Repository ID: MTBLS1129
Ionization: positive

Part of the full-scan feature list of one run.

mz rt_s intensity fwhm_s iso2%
367.322 419 7.5e3 4 -
441.187 420 7.6e3 3 -
516.348 420 4.7e3 4 -
628.381 420 4.5e3 4 -
572.368 420 1.3e4 2 -
285.241 420 1.2e4 3 -
448.290 420 1.0e4 3 -
867.543 420 9.7e3 3 -
830.563 420 7.0e3 3 -
588.254 420 6.4e3 4 -
778.535 420 5.5e3 3 -
752.518 420 5.4e3 4 -
403.227 420 4.9e3 4 -
425.426 420 3.9e3 2 -
338.344 421 1.1e4 3 -
783.566 421 3.0e4 4 -
566.277 421 2.2e4 3 -
550.387 421 2.0e4 3 -
302.615 421 7.3e3 4 -
583.270 421 7.0e3 4 -
411.763 421 6.3e3 3 -
270.144 421 6.0e3 4 -
279.612 421 4.6e3 5 -
367.185 421 4.1e3 4 -
620.193 421 4.0e3 4 -
329.159 421 4.0e3 3 -
261.650 421 1.4e4 4 -
520.773 421 9.7e3 4 -
529.254 421 8.0e3 3 -
512.283 421 7.8e3 3 -
583.261 421 6.6e3 4 -
262.637 421 4.6e3 3 -
958.546 421 4.4e3 3 -
600.470 421 3.8e3 3 -
640.427 421 3.7e3 4 -
538.245 422 3.0e4 4 38
504.533 422 2.6e4 3 -
518.255 422 1.5e4 4 -
985.609 422 1.4e4 3 25
421.270 422 1.1e4 4 -
500.245 422 1.1e4 4 -
493.812 422 1.0e4 3 -
760.926 422 9.1e3 3 -
252.653 422 7.0e3 5 -
762.600 422 6.8e3 4 -
459.217 422 5.7e3 4 -
940.532 422 5.0e3 3 -
464.534 422 2.0e4 3 -
273.163 422 1.6e4 3 -
271.984 422 6.2e3 4 -
502.793 422 4.5e3 4 -
290.140 422 9.4e3 4 -
503.288 422 3.8e3 4 -
514.333 423 1.8e4 3 -
541.295 423 9.2e3 3 -
533.306 423 6.7e3 1 -
531.816 423 6.2e3 3 -
781.951 423 5.7e3 3 -
500.799 423 5.0e3 3 -
491.793 423 4.2e3 3 -
530.379 423 1.1e4 3 -
531.307 423 1.1e4 3 -
794.995 423 4.2e3 3 -
184.072 423 1.4e4 4 -
627.469 423 1.4e4 2 -
526.173 423 1.2e4 2 -
294.187 423 1.0e4 4 -
535.855 423 8.4e3 3 -
442.390 423 6.4e3 4 -
291.645 423 6.1e3 3 -
546.775 424 2.2e4 3 -
282.673 424 1.9e4 4 -
646.278 424 1.8e4 4 18
552.331 424 8.8e3 3 -
535.358 424 7.7e3 3 -
626.300 424 6.7e3 4 -
805.026 424 6.3e3 3 -
554.335 424 6.3e3 3 -
303.192 424 6.1e3 4 -
332.625 424 5.6e3 4 -
283.664 424 5.4e3 4 -
808.026 424 4.6e3 3 -
546.894 424 3.9e3 2 -
625.313 424 1.2e4 4 -
592.346 424 8.3e3 4 23
311.163 424 6.6e3 4 -
290.669 424 2.5e4 4 -
631.330 424 2.4e4 4 -
323.638 424 1.2e4 4 -
600.402 424 1.1e4 3 -
614.336 424 6.6e3 3 -
512.416 424 5.4e3 3 -
315.651 424 5.3e3 4 -
630.303 424 4.5e3 4 -
622.384 425 4.6e3 3 -
468.392 425 6.5e3 3 -
669.424 425 3.9e3 5 -
429.317 427 6.3e3 3 -
577.522 427 4.6e3 5 -
412.776 427 4.1e3 2 -
